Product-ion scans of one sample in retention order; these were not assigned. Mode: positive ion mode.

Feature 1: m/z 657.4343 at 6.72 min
VS [>60%] at m/z 657.435.
M [5-25%] at m/z 321.155.
W [<5%] at m/z 249.133 277.202 299.249 313.261 322.160 377.186 378.187 493.382 587.415 655.458.

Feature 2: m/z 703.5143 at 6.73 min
VS [>60%] at m/z 703.514.
M [5-25%] at m/z 367.237 701.499.
W [<5%] at m/z 109.072 184.051 229.127 277.203 313.261 337.261 338.268 351.244 368.241 423.265 424.270 467.369 468.375 477.390 493.377 531.363 547.359 548.366 589.482 673.503 700.487.

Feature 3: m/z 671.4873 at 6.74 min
VS [>60%] at m/z 671.487.
S [25-60%] at m/z 669.472.
M [5-25%] at m/z 319.212 335.209 668.461.
W [<5%] at m/z 277.200 317.199 318.200 320.216 333.191 336.211 337.261 373.225 374.227 375.240 376.245 391.238 575.506 576.507.

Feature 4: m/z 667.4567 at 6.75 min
VS [>60%] at m/z 665.498 667.456.
S [25-60%] at m/z 317.198.
M [5-25%] at m/z 95.055 109.073 121.074 161.109 227.110 261.207 277.202 279.216 319.214 333.193 335.209 335.247 337.263 351.241 353.257 373.226 375.242 391.238 435.342 507.362 571.475 613.483 614.488 664.483.
W [<5%] at m/z 151.088.

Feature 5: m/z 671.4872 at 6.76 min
VS [>60%] at m/z 671.486.
S [25-60%] at m/z 669.472.
M [5-25%] at m/z 335.208.
W [<5%] at m/z 317.195 318.200 319.214 320.215 333.193 335.247 336.212 337.266 373.227 375.241 389.219 391.237 392.241 571.472 575.499 668.460.

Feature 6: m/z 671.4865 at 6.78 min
VS [>60%] at m/z 669.472 671.486.
M [5-25%] at m/z 317.198 335.209 571.472 668.460.
W [<5%] at m/z 313.262 319.211 333.192 336.212 373.225 375.240 391.236 572.473 575.503.

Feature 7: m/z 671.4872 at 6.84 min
VS [>60%] at m/z 671.487.
S [25-60%] at m/z 669.471.
M [5-25%] at m/z 335.209 571.472.
W [<5%] at m/z 225.091 261.205 313.262 317.199 319.212 333.196 336.213 337.221 337.262 341.197 373.226 375.241 391.238 392.240 507.404 515.445 559.394 560.396 561.377 562.379 572.477 575.502 576.505 668.462.

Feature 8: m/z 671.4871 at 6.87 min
VS [>60%] at m/z 671.487.
M [5-25%] at m/z 335.209 669.471.
W [<5%] at m/z 109.072 227.111 229.125 277.203 313.262 317.196 336.210 337.219 337.263 338.268 351.243 373.223 391.238 392.241 467.369 507.403 508.405 531.364 543.365 559.392 561.373 562.374 571.471 575.504 668.458.

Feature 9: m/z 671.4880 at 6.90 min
VS [>60%] at m/z 671.487.
M [5-25%] at m/z 313.262 335.208 507.400.
W [<5%] at m/z 109.072 121.073 149.108 155.083 227.110 229.125 239.222 277.201 314.263 336.211 337.225 337.262 351.243 391.238 392.243 467.368 468.372 508.405 531.360 543.368 575.500 589.482 668.459 669.470.

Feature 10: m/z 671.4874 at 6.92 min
VS [>60%] at m/z 671.487.
M [5-25%] at m/z 335.209.
W [<5%] at m/z 227.110 229.126 313.262 319.214 336.213 337.219 337.263 338.267 391.238 392.240 467.368 507.400 531.364 557.383 669.471.

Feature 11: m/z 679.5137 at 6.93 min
VS [>60%] at m/z 679.514.
M [5-25%] at m/z 367.238 676.510.
W [<5%] at m/z 229.125 290.198 313.261 314.262 322.229 337.262 368.242 414.278 415.289 423.265 424.272 468.370 469.374 491.377 507.359 523.354 531.398 579.426 613.480 649.501 658.495 677.501.

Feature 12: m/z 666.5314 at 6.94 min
VS [>60%] at m/z 337.263 531.402.
S [25-60%] at m/z 335.209 491.369 532.404.
M [5-25%] at m/z 81.037 93.039 95.055 107.057 109.073 121.073 135.091 149.109 161.110 195.117 229.126 263.222 269.160 277.202 338.266 351.243 391.238 492.372 533.410 613.480 614.485 663.482 664.484.

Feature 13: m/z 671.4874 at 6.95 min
VS [>60%] at m/z 671.487.
M [5-25%] at m/z 335.208.
W [<5%] at m/z 229.127 313.262 336.212 337.263 338.266 391.238 392.240 467.368 531.363 533.408 557.380 571.396 669.469.

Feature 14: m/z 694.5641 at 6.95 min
VS [>60%] at m/z 597.487.
S [25-60%] at m/z 598.491.
M [5-25%] at m/z 261.207 337.263 523.449 541.459 542.463 599.495.
W [<5%] at m/z 81.038 109.073 121.075 133.075 135.091 145.076 147.092 149.109 154.986 159.094 163.125 175.126 243.196 263.223 317.238 338.264 491.370 524.449 531.401 677.455.

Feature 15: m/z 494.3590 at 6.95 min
VS [>60%] at m/z 494.359.
M [5-25%] at m/z 216.084 370.229 424.278 476.349.
W [<5%] at m/z 109.073 121.074 217.088 242.101 246.096 260.113 261.113 274.129 275.131 288.146 316.177 330.195 356.212 368.212 369.221 371.233 406.267 410.259 411.266 425.281 477.351 491.365 492.370.

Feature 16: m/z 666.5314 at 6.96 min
VS [>60%] at m/z 337.263 531.401.
S [25-60%] at m/z 335.209 491.369.
M [5-25%] at m/z 81.038 95.055 107.056 109.072 121.074 123.090 133.075 149.108 151.088 155.082 161.108 229.125 259.190 263.223 269.159 277.201 338.267 351.242 391.236 492.370 532.405 557.379 613.481 663.481.

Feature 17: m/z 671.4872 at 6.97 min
VS [>60%] at m/z 671.487.
M [5-25%] at m/z 335.209 669.471.
W [<5%] at m/z 319.214 333.193 336.213 337.264 338.267 391.239 392.242 393.253 531.364 532.368 557.381 571.397.

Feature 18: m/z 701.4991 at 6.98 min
VS [>60%] at m/z 701.498.
M [5-25%] at m/z 365.221.
W [<5%] at m/z 229.125 293.197 333.193 337.260 339.280 355.061 366.223 367.233 421.250 422.255 493.384 531.365 532.366 600.502 601.508 605.475 606.480 669.474 670.477 671.482 698.585 699.486.

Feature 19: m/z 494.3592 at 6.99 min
VS [>60%] at m/z 406.302.
S [25-60%] at m/z 494.357.
M [5-25%] at m/z 107.058 109.074 121.073 174.069 282.173 407.304 408.312 424.313 427.308 491.362 491.401 492.332 492.384.
W [<5%] at m/z 93.038 95.055 122.069 186.072 188.087 216.083 370.216 380.313 425.308 460.314 476.355 477.349 491.331.

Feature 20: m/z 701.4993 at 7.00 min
VS [>60%] at m/z 701.499.
M [5-25%] at m/z 365.221.
W [<5%] at m/z 293.197 333.192 337.263 339.276 366.224 367.235 421.250 422.253 531.363 582.457 600.506 669.473 670.474 699.482.

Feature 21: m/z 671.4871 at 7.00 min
VS [>60%] at m/z 669.471 671.486.
M [5-25%] at m/z 333.192 335.208.
W [<5%] at m/z 319.214 337.263 389.223 391.236.

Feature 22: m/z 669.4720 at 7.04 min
VS [>60%] at m/z 669.471.
M [5-25%] at m/z 333.193.
W [<5%] at m/z 81.038 95.055 109.073 135.092 163.125 227.108 261.204 263.221 277.202 279.217 313.262 319.214 334.197 335.209 336.213 337.264 338.263 351.241 353.258 375.242 389.222 391.238 393.257 575.500 633.506 667.456.

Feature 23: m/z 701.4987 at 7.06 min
VS [>60%] at m/z 701.498.
M [5-25%] at m/z 365.221.
W [<5%] at m/z 184.053 293.198 313.261 337.262 338.265 351.240 355.060 363.204 366.225 367.234 421.249 422.253 507.406 582.456 600.499 601.509 603.531 604.540 605.475 669.479 698.512 699.483.

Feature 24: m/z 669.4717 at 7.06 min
VS [>60%] at m/z 669.471.
M [5-25%] at m/z 333.193.
W [<5%] at m/z 81.037 135.090 147.090 277.202 293.197 313.261 319.214 334.196 335.206 337.263 338.267 339.274 351.245 353.259 373.225 375.242 389.219 390.220 391.239 393.256 571.472 575.497 576.509 655.486 666.481 667.461.

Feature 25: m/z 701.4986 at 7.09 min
VS [>60%] at m/z 701.498.
M [5-25%] at m/z 365.219.
W [<5%] at m/z 81.038 86.065 105.040 132.076 184.052 275.189 276.188 277.203 293.204 313.265 337.260 338.275 339.271 355.058 359.022 366.222 421.252 422.256 589.471 599.495 601.513 603.532 605.473 698.508 698.562 699.490.

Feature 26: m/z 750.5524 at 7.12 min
VS [>60%] at m/z 750.552.
W [<5%] at m/z 496.320.

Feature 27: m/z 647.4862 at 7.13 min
VS [>60%] at m/z 647.487.
M [5-25%] at m/z 335.209 391.238.
W [<5%] at m/z 95.053 109.073 125.070 147.092 259.191 261.206 275.188 277.204 313.258 315.180 317.198 336.213 337.262 338.269 392.237 507.359 517.384 519.364 520.370 537.374 611.467 628.495 629.485 644.465 645.476.

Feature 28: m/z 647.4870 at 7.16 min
VS [>60%] at m/z 647.487.
M [5-25%] at m/z 335.209.
W [<5%] at m/z 313.262 336.211 337.261 391.238 392.243 507.363 533.378 547.397 645.471.

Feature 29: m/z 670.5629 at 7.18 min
VS [>60%] at m/z 313.263 335.208 651.463.
S [25-60%] at m/z 229.127 277.202 333.195 337.262 339.280 391.236 467.370 493.385 507.404 575.504 667.451.
M [5-25%] at m/z 121.074 133.074 149.106 161.105 239.220 261.205 263.220 319.214 335.247 351.242 508.400 652.460 653.481 668.462.

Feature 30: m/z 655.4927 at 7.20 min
VS [>60%] at m/z 655.492.
W [<5%] at m/z 319.213 320.216 337.263 338.266 375.243 652.508 653.476.

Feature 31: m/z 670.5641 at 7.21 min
VS [>60%] at m/z 333.193 651.459.
S [25-60%] at m/z 135.091 229.126 261.207 277.202 313.263 335.208 337.263 391.239 533.418 652.463.
M [5-25%] at m/z 95.055 121.074 149.109 315.181 335.249 336.212 339.280 355.275 389.226 467.372 493.384 507.399 541.379 575.502 615.494 653.473.

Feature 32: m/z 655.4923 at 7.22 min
VS [>60%] at m/z 655.492.
W [<5%] at m/z 301.201 303.218 319.213 320.216 337.263 338.265 375.242 653.475.

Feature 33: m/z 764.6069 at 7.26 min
VS [>60%] at m/z 132.076 337.263.
S [25-60%] at m/z 86.065 261.206 335.248 615.498.
M [5-25%] at m/z 95.055 119.057 133.078 134.055 149.108 161.110 163.125 163.985 184.053 243.193 277.202 336.249 338.267 575.499 576.503 577.512 597.485 598.494 603.536 613.481 616.503 761.566.

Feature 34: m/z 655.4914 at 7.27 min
VS [>60%] at m/z 653.475 655.490.
M [5-25%] at m/z 303.219 319.213 375.242.
W [<5%] at m/z 317.196 337.264 373.226 652.463.

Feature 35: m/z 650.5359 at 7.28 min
VS [>60%] at m/z 277.202 317.197 337.263.
S [25-60%] at m/z 179.122 261.206 335.248 351.242 373.226 613.481 647.483 648.485.
M [5-25%] at m/z 95.055 121.074 135.091 137.107 147.093 149.108 161.109 163.125 243.195 278.205 319.213 336.252 338.265 352.246 597.485 614.487 615.494.

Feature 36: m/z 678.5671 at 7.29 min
VS [>60%] at m/z 277.202 351.243 613.482.
S [25-60%] at m/z 179.122 337.263 365.221 614.486 675.516.
M [5-25%] at m/z 99.050 121.074 133.075 135.090 149.109 151.088 161.109 241.179 259.190 278.206 295.213 335.247 338.267 352.249 366.223 421.249 615.492 676.518.
W [<5%] at m/z 109.073 173.108.

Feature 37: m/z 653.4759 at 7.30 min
VS [>60%] at m/z 653.476.
M [5-25%] at m/z 317.197.
W [<5%] at m/z 318.200 319.212 335.247 337.262 373.226 374.230 375.241.

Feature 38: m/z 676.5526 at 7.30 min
VS [>60%] at m/z 277.202 351.243 613.482.
S [25-60%] at m/z 179.122 337.263 614.485.
M [5-25%] at m/z 95.054 99.050 107.057 109.072 121.074 135.091 149.108 151.088 161.109 185.112 241.180 259.189 278.205 295.214 338.267 352.247 365.221 575.498 615.491 673.503 674.508.
W [<5%] at m/z 173.109.

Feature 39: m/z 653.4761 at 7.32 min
VS [>60%] at m/z 653.476.
M [5-25%] at m/z 317.197 373.227.
W [<5%] at m/z 318.200 337.262 338.265 374.229.

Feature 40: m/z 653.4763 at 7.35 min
VS [>60%] at m/z 653.476.
M [5-25%] at m/z 317.197.
W [<5%] at m/z 318.201 337.263 338.267 373.226 374.230.

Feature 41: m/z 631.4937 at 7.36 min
VS [>60%] at m/z 277.202.
S [25-60%] at m/z 151.088 337.263 351.242 613.481.
M [5-25%] at m/z 105.041 107.057 109.073 121.073 133.075 135.091 147.092 149.108 161.110 165.104 179.121 207.119 231.193 241.177 249.206 259.191 278.205 295.213 338.266 352.246 614.485 629.475.
W [<5%] at m/z 175.126.

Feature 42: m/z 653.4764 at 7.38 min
VS [>60%] at m/z 653.476.
M [5-25%] at m/z 317.197.
W [<5%] at m/z 318.200 337.262 373.226 374.230.

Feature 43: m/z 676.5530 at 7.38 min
VS [>60%] at m/z 277.202.
S [25-60%] at m/z 337.263 351.243 613.482 614.486.
M [5-25%] at m/z 109.073 149.108 151.088 161.109 231.196 241.178 249.205 278.206 338.266 352.248 575.496 615.486 673.500.
W [<5%] at m/z 107.058 121.074 133.074 135.091 147.092 163.125 207.119 227.111 259.190 576.508.

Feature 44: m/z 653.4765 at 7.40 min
VS [>60%] at m/z 653.476.
S [25-60%] at m/z 317.197.
M [5-25%] at m/z 318.201 373.227.
W [<5%] at m/z 277.202 299.293 310.300 319.211 337.264 338.266 374.229 565.563 650.536 651.526.

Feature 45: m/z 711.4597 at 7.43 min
VS [>60%] at m/z 595.468.
S [25-60%] at m/z 120.938 433.302 573.485 574.488 596.473 611.465 693.448.
M [5-25%] at m/z 95.055 105.040 132.076 135.091 277.201 377.314 472.357 474.372 495.267 551.326 575.498 597.479 599.505 607.388 608.391 613.478 615.500 663.457 694.450 695.452.

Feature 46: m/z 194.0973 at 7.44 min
VS [>60%] at m/z 105.041.
M [5-25%] at m/z 79.021 103.024 105.016 106.044.
W [<5%] at m/z 77.007 95.019 135.064.

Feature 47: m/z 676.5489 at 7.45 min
VS [>60%] at m/z 277.204 337.264 575.501 673.496.
S [25-60%] at m/z 282.265 321.229 351.244 377.256 576.506 613.484 614.490 662.609 674.513.
M [5-25%] at m/z 109.072 121.075 122.069 161.112 177.140 179.123 229.129 239.216 263.220 278.208 300.274 313.259 338.270 352.248 577.504.

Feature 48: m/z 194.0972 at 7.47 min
VS [>60%] at m/z 105.041.
M [5-25%] at m/z 77.005 79.020 103.024 105.014 106.043.
W [<5%] at m/z 104.028 107.018 134.068 150.070 192.074.

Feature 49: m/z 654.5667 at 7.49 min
VS [>60%] at m/z 261.206 313.262 335.247.
S [25-60%] at m/z 243.193 314.264 317.197 319.213 337.261 573.488.
M [5-25%] at m/z 95.054 109.071 121.074 123.091 135.091 137.105 149.109 159.094 163.125 262.209 317.230 320.219 336.250 338.268 339.276 375.241 574.488 594.503 599.506.

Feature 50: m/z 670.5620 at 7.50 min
VS [>60%] at m/z 261.205 313.261 573.488.
S [25-60%] at m/z 335.246 574.491 575.501.
M [5-25%] at m/z 95.054 97.071 105.040 107.058 109.073 119.058 121.071 123.089 135.093 149.105 163.125 177.141 243.193 263.220 314.265 317.235 336.252 337.263 355.272 377.259 576.503 667.481.

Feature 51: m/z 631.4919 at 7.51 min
VS [>60%] at m/z 631.491.
M [5-25%] at m/z 319.213 375.242 629.476.
W [<5%] at m/z 81.038 301.201 302.205 313.262 314.266 320.217 335.247 337.265 376.246 628.465.

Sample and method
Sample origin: Clitocybe nuda
Instrument: impact HD
Sample: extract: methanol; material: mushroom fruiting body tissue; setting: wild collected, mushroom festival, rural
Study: Mount Pisgah Mushrooms 2019 Samples
